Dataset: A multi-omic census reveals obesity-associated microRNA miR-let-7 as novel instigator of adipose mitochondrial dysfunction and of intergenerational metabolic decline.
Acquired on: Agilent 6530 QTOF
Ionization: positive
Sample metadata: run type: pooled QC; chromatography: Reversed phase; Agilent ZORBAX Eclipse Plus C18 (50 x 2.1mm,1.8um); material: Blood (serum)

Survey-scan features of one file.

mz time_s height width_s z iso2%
1048.753 53 3.3e3 2 - -
463.027 53 1.8e3 2 - -
666.989 53 1.3e3 1 - -
122.925 53 1.1e3 1 - -
922.792 53 1.5e3 1 - -
636.879 53 7.1e2 1 - -
422.884 54 2.8e3 1 - -
284.911 54 4.0e3 1 - -
412.852 54 3.2e3 1 - -
234.895 54 2.8e3 2 - -
353.129 54 1.1e3 2 - -
286.908 54 1.1e3 2 - -
400.829 54 3.2e3 2 - -
274.881 54 3.2e3 2 - -
402.824 54 3.1e3 1 - -
276.878 54 2.4e3 1 - -
460.783 54 2.2e3 2 - -
470.812 54 2.2e3 2 - -
148.936 54 2.1e3 3 - -
528.769 54 2.0e3 1 - -
458.786 54 1.3e3 3 - -
530.767 54 1.1e3 1 - -
150.931 54 8.2e2 3 - -
476.765 54 7.9e2 2 - -
656.716 54 7.2e2 4 - -
266.851 55 2.7e3 3 - -
392.796 55 2.6e3 2 - -
264.852 55 2.6e3 3 - -
334.837 55 2.3e3 2 - -
332.840 55 2.1e3 3 - -
390.799 55 1.9e3 3 - -
518.740 55 1.6e3 2 - -
644.684 55 1.0e3 2 - -
210.887 55 8.4e2 2 - -
406.780 55 8.0e2 2 - -
704.645 55 6.9e2 2 - -
450.753 55 1.9e3 3 - -
112.896 55 1.3e3 11 - -
510.711 55 1.2e3 2 - -
508.713 55 1.2e3 2 - -
576.701 55 1.1e3 2 - -
452.751 55 1.1e3 2 - -
578.698 55 1.0e3 3 - -
634.654 55 9.5e2 2 - -
636.654 55 8.2e2 1 - -
462.778 55 7.5e2 2 - -
98.919 55 2.1e3 13 - -
382.768 55 1.4e3 2 - -
384.763 55 1.3e3 2 - -
568.667 55 9.9e2 1 - -
442.721 55 8.7e2 2 - -
211.142 56 4.0e3 3 - -
189.160 56 2.2e3 2 - -
152.069 56 1.6e3 2 - -
324.811 56 1.4e3 3 - -
322.811 56 1.4e3 2 - -
348.081 56 3.7e3 2 - -
448.756 56 9.9e2 2 - -
113.021 56 4.1e3 1 - -
440.726 56 1.1e3 2 - -
213.075 56 9.0e2 2 - -
380.769 56 9.0e2 2 - -
140.904 57 2.1e3 12 - -
271.040 57 1.5e3 1 - -
328.998 57 8.1e2 2 - -
138.906 57 3.2e3 12 - -
152.031 57 1.5e3 3 - -
214.837 57 1.2e3 8 - -
60.081 57 1.1e3 2 - -
227.944 57 1.0e3 7 - -
345.859 57 8.4e2 1 - -
188.175 57 8.0e2 4 - -
185.958 57 7.8e2 3 - -
920.520 57 7.5e2 3 - -
842.600 57 7.0e2 4 - -
169.986 57 4.1e3 3 - -
198.863 57 4.0e3 10 - -
254.825 57 3.6e3 7 - -
494.843 57 3.5e3 7 - -
258.112 57 3.4e3 1 - -
221.029 57 3.2e3 3 - -
263.010 57 2.7e3 4 - -
492.845 57 2.5e3 8 - -
496.839 57 2.4e3 6 - -
258.821 57 2.3e3 7 - -
372.739 57 2.2e3 9 - -
314.780 57 2.0e3 8 - -
430.698 57 1.9e3 4 - -
432.694 57 1.8e3 4 - -
151.048 57 1.7e3 3 - -
164.029 57 1.6e3 2 - -
309.139 57 1.5e3 2 - -
548.612 57 1.5e3 3 - -
490.653 57 1.4e3 4 - -
388.711 57 1.4e3 6 - -
312.784 57 1.4e3 4 - -
510.816 57 1.4e3 7 - -
316.777 57 1.3e3 8 - -
212.839 57 1.3e3 9 - -
370.744 57 1.2e3 4 - -
